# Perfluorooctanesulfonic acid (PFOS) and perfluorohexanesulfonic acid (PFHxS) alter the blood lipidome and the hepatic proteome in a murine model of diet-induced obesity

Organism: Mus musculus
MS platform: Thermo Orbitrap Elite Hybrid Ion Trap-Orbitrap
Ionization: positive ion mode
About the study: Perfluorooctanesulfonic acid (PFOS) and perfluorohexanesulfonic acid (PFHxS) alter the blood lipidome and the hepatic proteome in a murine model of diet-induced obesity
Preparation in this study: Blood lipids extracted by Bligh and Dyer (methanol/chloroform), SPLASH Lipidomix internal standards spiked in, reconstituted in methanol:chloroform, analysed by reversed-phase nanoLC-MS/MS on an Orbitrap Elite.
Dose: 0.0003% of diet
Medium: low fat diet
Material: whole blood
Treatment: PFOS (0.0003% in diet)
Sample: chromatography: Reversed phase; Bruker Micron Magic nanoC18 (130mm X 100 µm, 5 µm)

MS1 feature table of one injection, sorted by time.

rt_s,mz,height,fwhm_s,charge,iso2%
2406,526.328,6.3e3,57,-,-
2406,1075.305,2.9e3,123,-,-
2406,764.196,1.3e3,145,-,-
2406,355.515,1.1e3,27,-,-
2406,443.068,1.1e3,30,-,-
2406,493.013,1.0e3,25,-,-
2406,705.211,8.3e2,33,-,-
2407,521.117,1.1e4,30,1,24
2407,497.203,1.2e3,77,-,-
2407,367.246,1.1e3,28,-,-
2407,616.175,7.2e2,22,-,-
2407,548.058,6.9e2,13,-,-
2411,369.989,2.0e3,112,-,-
2411,475.039,1.6e3,24,-,-
2411,439.125,1.2e3,75,-,-
2411,355.333,1.2e3,21,-,-
2411,362.914,1.1e3,25,-,-
2411,548.094,1.0e3,69,-,-
2411,623.336,8.1e2,11,-,-
2414,527.331,2.1e3,59,-,-
2414,354.569,8.7e2,23,-,-
2414,607.133,8.2e2,19,-,-
2414,552.227,8.1e2,13,-,-
2414,1081.259,7.2e2,15,-,-
2415,407.201,8.7e3,15,1,-
2417,619.401,1.3e3,8,-,-
2417,575.375,1.2e3,7,-,-
2417,749.503,9.3e2,18,-,-
2417,1117.284,7.0e2,15,-,-
2419,369.125,6.3e3,10,1,-
2419,360.322,1.9e3,58,-,-
2419,354.675,1.6e3,71,-,-
2419,389.305,1.1e3,23,-,-
2419,648.431,1.1e3,9,-,-
2419,355.559,1.0e3,11,-,-
2419,766.529,8.9e2,10,-,-
2419,354.790,8.6e2,15,-,-
2421,355.508,1.2e3,29,-,-
2421,722.503,1.2e3,20,-,-
2421,581.083,9.1e2,26,-,-
2421,379.264,8.5e2,28,-,-
2422,667.174,3.2e3,145,-,-
2422,604.404,1.7e3,10,-,-
2422,705.477,1.1e3,13,-,-
2422,531.349,1.0e3,9,-,-
2424,678.477,1.6e3,16,-,-
2424,560.377,1.6e3,12,-,-
2424,565.334,1.4e3,17,-,-
2424,487.323,1.1e3,10,-,-
2424,355.471,1.1e3,13,-,-
2424,727.459,1.1e3,13,-,-
2424,355.448,1.0e3,56,-,-
2424,355.486,9.4e2,38,-,-
2424,609.359,9.1e2,10,-,-
2424,355.387,8.5e2,19,-,-
2426,683.432,2.3e3,16,1,-
2426,565.103,2.0e3,11,-,-
2426,521.307,1.6e3,10,-,-
2426,443.298,1.5e3,10,-,-
2426,477.282,1.5e3,15,-,-
2426,415.321,1.4e3,28,-,-
2426,661.451,1.4e3,17,-,-
2426,617.424,1.3e3,16,-,-
2426,354.667,1.0e3,15,-,-
2428,639.406,3.7e3,17,1,-
2428,433.256,2.7e3,12,-,-
2428,634.450,2.0e3,15,-,-
2428,389.230,1.2e3,10,-,-
2428,354.605,1.0e3,39,-,-
2431,595.380,6.7e3,16,1,-
2431,415.303,3.5e3,12,-,-
2431,590.424,2.6e3,15,-,-
2431,573.398,1.7e3,17,-,-
2431,355.531,8.3e2,35,-,-
2433,507.328,1.4e4,13,1,-
2433,551.354,1.1e4,14,1,-
2433,707.167,9.3e3,229,1,33
2433,765.154,8.8e3,175,1,50
2433,850.249,8.1e3,168,1,-
2433,1072.306,6.6e3,114,-,-
2433,371.277,6.4e3,12,-,-
2433,471.096,6.3e3,22,1,14
2433,908.237,5.1e3,114,1,73
2433,998.287,3.7e3,118,1,79
2433,487.226,3.4e3,12,-,-
2433,1079.260,3.3e3,74,1,-
2433,782.186,3.1e3,193,-,-
2433,763.197,3.0e3,170,-,-
2433,784.584,3.0e3,19,-,-
2433,853.248,2.8e3,144,-,-
2433,1146.325,2.4e3,128,1,-
2433,925.269,2.4e3,128,-,-
2433,529.372,2.3e3,16,-,-
2433,546.398,2.3e3,14,-,-
2433,368.992,2.3e3,84,-,-
2433,497.247,2.1e3,15,-,-
2433,441.321,1.9e3,17,-,-
2433,354.806,1.9e3,26,-,-
2433,681.133,1.9e3,26,-,-
2433,603.156,1.8e3,65,-,-
2433,485.346,1.7e3,17,-,-
2433,355.406,1.6e3,30,-,-
2433,931.223,1.5e3,63,1,-
2433,915.191,1.5e3,137,1,-
2433,421.217,1.4e3,23,-,-
2433,355.423,1.2e3,46,-,-
2433,812.615,1.2e3,94,-,-
2433,490.109,1.1e3,21,-,-
2433,442.011,1.1e3,24,-,-
2433,354.680,1.0e3,12,-,-
2433,414.091,1.0e3,18,-,-
2433,834.218,1.0e3,90,-,-
2433,355.340,9.4e2,19,-,-
2433,530.138,9.4e2,37,-,-
2433,1077.304,9.1e2,32,-,-
2433,367.336,9.0e2,21,-,-
2433,553.016,8.2e2,17,-,-
2433,513.242,7.5e2,17,-,-
2438,419.277,1.4e4,15,1,-
2438,463.303,1.2e4,15,1,-
2438,375.250,6.7e3,15,-,-
2438,913.192,2.2e3,134,-,-
2438,354.794,1.1e3,15,-,-
2438,545.115,1.0e3,51,-,-
2440,425.215,8.3e3,10,-,-
2440,473.057,1.1e3,20,-,-
2440,427.074,7.9e2,50,-,-
2442,449.096,2.1e3,101,-,-
2443,593.156,5.0e3,117,-,-
2445,355.374,9.1e2,14,-,-
2448,857.183,1.2e3,69,-,-
2452,409.115,6.4e3,41,1,16
2452,354.587,1.1e3,66,-,-
2452,543.099,7.3e2,16,-,-
2453,383.141,1.4e4,12,1,-
2453,1222.343,2.5e3,124,-,-
2453,762.598,1.2e3,95,-,-
2453,354.704,9.2e2,18,-,-
2453,1295.363,8.7e2,30,1,-
2457,496.200,6.6e3,20,1,-
2457,385.293,2.9e3,27,-,-
2464,628.193,1.4e4,9,1,-
2464,593.156,1.2e4,12,1,24
2464,447.100,1.2e4,93,1,-
2464,595.136,8.9e3,19,1,31
2464,449.113,8.3e3,14,1,-
2464,369.122,5.4e3,39,1,-
2464,565.052,4.6e3,23,1,30
2464,354.806,3.9e3,26,-,-
2464,491.035,3.8e3,19,-,-
2464,354.192,3.6e3,19,3,-
2464,433.065,3.5e3,22,-,-
2464,355.402,2.8e3,17,-,-
2464,402.021,2.7e3,30,-,-
2464,355.417,2.6e3,23,-,-
2464,354.725,2.5e3,25,-,-
2464,354.647,2.5e3,21,-,-
2464,355.597,2.4e3,14,-,-
2464,704.210,2.3e3,228,-,-
2464,355.505,2.3e3,43,-,-
2464,355.426,2.1e3,32,-,-
2464,354.610,2.1e3,33,-,-
2464,354.562,1.9e3,28,-,-
2464,926.267,1.9e3,125,1,-
2464,419.038,1.9e3,23,-,-
2464,370.085,1.9e3,23,-,-
2464,355.498,1.8e3,39,-,-
2464,355.575,1.8e3,27,-,-
2464,640.071,1.8e3,40,-,-
2464,354.710,1.8e3,35,-,-
2464,564.125,1.7e3,41,-,-
2464,355.622,1.7e3,23,-,-
2464,389.305,1.6e3,39,-,-
2464,354.571,1.6e3,25,-,-
2464,355.590,1.5e3,19,-,-
2464,354.718,1.5e3,28,-,-
2464,710.166,1.4e3,63,-,-
2464,355.805,1.4e3,33,-,-
2464,354.337,1.4e3,85,-,-
2464,355.413,1.3e3,60,-,-
2464,403.188,1.3e3,36,-,-
2464,384.987,1.2e3,60,-,-
2464,355.711,1.2e3,22,-,-
2464,429.438,9.6e2,25,-,-
2469,741.194,1.4e4,19,1,48
2469,579.104,9.0e3,19,1,30
2469,855.205,8.1e3,151,1,56
2469,762.197,7.5e3,111,-,-
2469,651.143,6.7e3,12,1,27
2469,781.186,6.6e3,63,-,-
2469,1073.306,6.6e3,112,1,-
2469,399.309,6.0e3,23,-,-
2469,478.001,5.6e3,23,-,-
2469,443.334,5.3e3,23,-,-
2469,873.200,5.0e3,12,1,91
2469,1077.261,4.8e3,49,1,-
2469,382.045,4.7e3,17,-,-
2469,653.123,4.4e3,32,1,45
2469,487.359,4.3e3,14,-,-
2469,605.135,4.1e3,19,1,-
2469,852.248,4.1e3,173,-,-
2469,667.176,4.1e3,12,-,-
2469,725.162,3.9e3,17,1,40
2469,639.088,3.6e3,21,1,-
2469,1003.242,3.5e3,17,1,86
2469,355.367,3.4e3,21,-,-
2469,929.224,3.4e3,54,1,-
2469,355.523,3.2e3,17,-,-
2469,531.385,3.2e3,19,-,-
2469,784.583,3.1e3,23,-,-
2469,1220.343,3.1e3,64,-,-
2469,1226.299,3.0e3,12,-,-
2469,355.612,3.0e3,23,-,-
2469,355.512,2.9e3,21,-,-
2469,777.231,2.9e3,210,-,-
2469,355.475,2.9e3,24,-,-
2469,478.997,2.8e3,12,-,-
2469,507.083,2.8e3,25,-,-
2469,354.629,2.7e3,23,-,-
2469,354.623,2.7e3,21,-,-
2469,355.333,2.6e3,46,3,-
2469,711.127,2.6e3,23,1,61
2469,443.104,2.6e3,27,-,-
2469,354.775,2.5e3,12,-,-
2469,914.193,2.5e3,58,-,-
2469,1076.304,2.5e3,61,-,-
2469,778.229,2.4e3,131,1,-
2469,355.531,2.4e3,21,-,-
2469,355.480,2.4e3,22,-,-
2469,354.548,2.4e3,17,-,-
2469,1149.324,2.3e3,19,1,-
2469,425.289,2.3e3,14,-,-
2469,354.662,2.3e3,27,-,-
2469,354.672,2.3e3,17,-,-
2469,783.185,2.3e3,205,-,-
2469,354.685,2.2e3,34,-,-
2469,1001.286,2.2e3,61,-,-
2469,619.437,2.2e3,12,-,-
2469,575.411,2.1e3,30,-,-
2469,355.545,2.0e3,30,-,-
2469,414.057,2.0e3,28,-,-
2469,355.563,2.0e3,23,-,-
2469,355.390,2.0e3,24,-,-
2469,355.431,1.9e3,20,-,-
2469,355.567,1.9e3,17,-,-
2469,435.079,1.9e3,19,-,-
2469,713.090,1.9e3,19,-,-
2469,354.748,1.9e3,14,-,-
2469,354.713,1.8e3,14,-,-
2469,355.339,1.8e3,23,-,-
2469,355.354,1.7e3,25,-,-
2469,420.030,1.7e3,22,-,-
2469,577.518,1.7e3,32,-,-
2469,637.147,1.7e3,26,-,-
2469,383.331,1.7e3,23,-,-
2469,443.068,1.6e3,26,-,-
2469,875.179,1.6e3,23,-,-
2469,802.180,1.5e3,19,-,-
2469,858.185,1.5e3,14,-,-
2469,1154.279,1.5e3,14,-,-
2469,783.165,1.4e3,39,1,-
2469,699.056,1.4e3,36,-,-
2469,460.988,1.4e3,41,-,-
2469,549.058,1.4e3,37,-,-
2469,458.971,1.4e3,45,-,-
2469,355.604,1.4e3,73,-,-
2469,1224.343,1.3e3,61,-,-
2469,355.421,1.3e3,24,-,-
2469,854.247,1.3e3,110,-,-
2469,508.102,1.3e3,34,-,-
2469,356.334,1.2e3,24,-,-
2469,1265.320,1.2e3,12,-,-
2469,980.277,1.1e3,50,-,-
2469,367.335,1.1e3,47,-,-
2469,429.594,1.0e3,24,-,-
2475,354.762,2.0e3,44,-,-
2475,355.348,1.7e3,41,-,-
2475,513.242,1.2e3,27,-,-
2475,553.016,1.1e3,38,-,-
2475,523.134,8.4e2,12,-,-
2475,537.966,7.6e2,32,-,-
2477,360.062,1.1e4,25,1,-
2477,506.086,5.1e3,97,-,-
2477,369.352,4.4e3,128,1,-
2477,453.140,3.4e3,32,-,-
2477,355.451,3.1e3,23,-,-
2477,354.195,2.7e3,12,-,-
2477,354.695,2.6e3,28,1,-
2477,354.678,2.6e3,42,-,-
2477,354.730,2.3e3,21,-,-
2477,355.556,2.2e3,29,-,-
2477,354.579,2.0e3,37,-,-
2477,436.173,1.6e3,17,-,-
2477,354.598,1.5e3,13,-,-
2477,355.616,1.5e3,52,-,-
2477,355.676,1.3e3,32,-,-
2477,626.037,1.2e3,121,-,-
2477,356.482,1.1e3,16,-,-
2480,355.444,2.3e3,29,-,-
2480,354.699,2.3e3,34,1,-
2480,355.562,1.7e3,24,-,-
2480,355.382,1.3e3,69,-,-
2480,354.798,1.0e3,13,-,-
2484,354.634,1.8e3,55,-,-
2488,355.457,2.0e3,38,-,-
2488,395.063,1.4e3,9,-,-
2488,355.742,8.3e2,17,-,-
2488,369.336,8.1e2,29,-,-
2490,354.641,2.5e3,24,-,-
2490,354.802,1.3e3,25,-,-
2490,353.268,1.2e3,14,-,-
2490,530.139,8.8e2,9,-,-
2490,641.069,7.2e2,25,-,-
2492,639.627,5.3e3,39,1,-
2492,439.203,2.0e3,103,-,-
2492,404.944,1.1e3,73,-,-
2492,411.133,1.1e3,56,-,-
2492,442.011,7.6e2,23,-,-
2495,355.446,1.7e3,25,-,-
2495,517.370,1.1e3,48,-,-
2495,355.639,7.7e2,34,-,-
2499,595.135,2.7e3,14,-,-
2499,802.181,9.0e2,25,-,-
2499,522.118,8.7e2,15,-,-
2499,554.175,8.3e2,17,-,-
2501,525.179,1.4e4,12,-,-
2501,593.156,5.0e3,12,-,-
2501,385.293,1.9e3,14,-,-
2501,595.154,1.7e3,14,-,-
2501,473.345,1.3e3,18,-,-
2507,354.609,1.2e3,14,-,-
2507,356.459,6.9e2,17,-,-
2509,355.404,1.2e3,24,-,-
2510,356.450,8.1e2,39,-,-
2513,468.144,4.8e3,16,1,-
2513,355.580,1.4e3,15,-,-
2513,355.611,9.8e2,24,-,-
2513,354.494,9.2e2,15,-,-
2513,356.419,8.1e2,29,-,-
2515,399.309,4.7e3,13,1,-
2515,354.195,3.0e3,14,-,-
2515,411.172,3.0e3,13,-,-
2515,355.481,2.7e3,13,1,-
2515,355.544,2.3e3,36,-,-
2515,355.525,2.2e3,9,-,-
2515,354.662,2.1e3,14,-,-
2515,354.614,2.1e3,38,-,-
2515,436.197,2.0e3,9,-,-
2515,354.709,1.9e3,20,-,-
2515,355.433,1.8e3,16,-,-
2515,355.476,1.8e3,18,-,-
2515,355.658,1.2e3,50,-,-
2515,523.132,1.1e3,20,-,-
2515,367.336,9.0e2,33,-,-
2515,354.508,8.9e2,27,-,-
2515,355.749,7.1e2,28,-,-
2518,389.112,4.9e3,17,1,19
2518,355.491,2.6e3,130,-,-
2518,354.773,2.5e3,6,-,-
2518,354.647,2.5e3,11,-,-
2518,354.658,2.1e3,17,-,-
2518,355.486,1.8e3,21,-,-
2518,355.502,1.7e3,13,-,-
2518,354.671,1.6e3,49,-,-
2518,930.491,8.2e2,11,-,-
2518,356.445,7.4e2,15,-,-
2519,354.192,4.8e3,35,2,-
2519,354.565,1.6e3,38,-,-
2519,355.607,8.5e2,30,-,-
2519,477.037,7.9e2,22,-,-
2519,355.630,7.3e2,16,-,-
2524,355.550,1.3e3,113,-,-
2527,355.332,2.3e3,43,3,-
2527,355.517,2.2e3,25,-,-
2527,355.540,2.1e3,20,-,-
2527,354.604,2.0e3,28,-,-
2527,354.704,1.9e3,16,-,-
2527,405.961,1.6e3,40,-,-
2527,1025.236,1.2e3,56,-,-
2527,355.702,8.1e2,22,-,-
2531,367.992,1.1e4,61,-,-
2531,653.123,3.7e3,26,1,-
2531,521.117,2.8e3,26,-,-
2531,355.570,1.4e3,31,-,-
2531,704.210,1.4e3,24,-,-
2531,729.140,1.2e3,31,-,-
2531,638.145,1.2e3,29,-,-
2531,1149.324,1.1e3,24,-,-
2531,755.152,1.1e3,37,-,-
2531,450.115,9.9e2,17,-,-
2534,628.193,1.2e4,11,1,22
2534,579.104,9.3e3,29,1,-
2534,469.081,6.5e3,29,1,20
2534,765.154,5.8e3,26,-,-
2534,485.112,5.3e3,21,-,-
2534,667.174,4.6e3,14,-,-
2534,651.143,4.3e3,26,1,38
2534,420.993,3.8e3,29,-,-
2534,767.153,3.3e3,26,1,-
2534,443.104,2.9e3,29,-,-
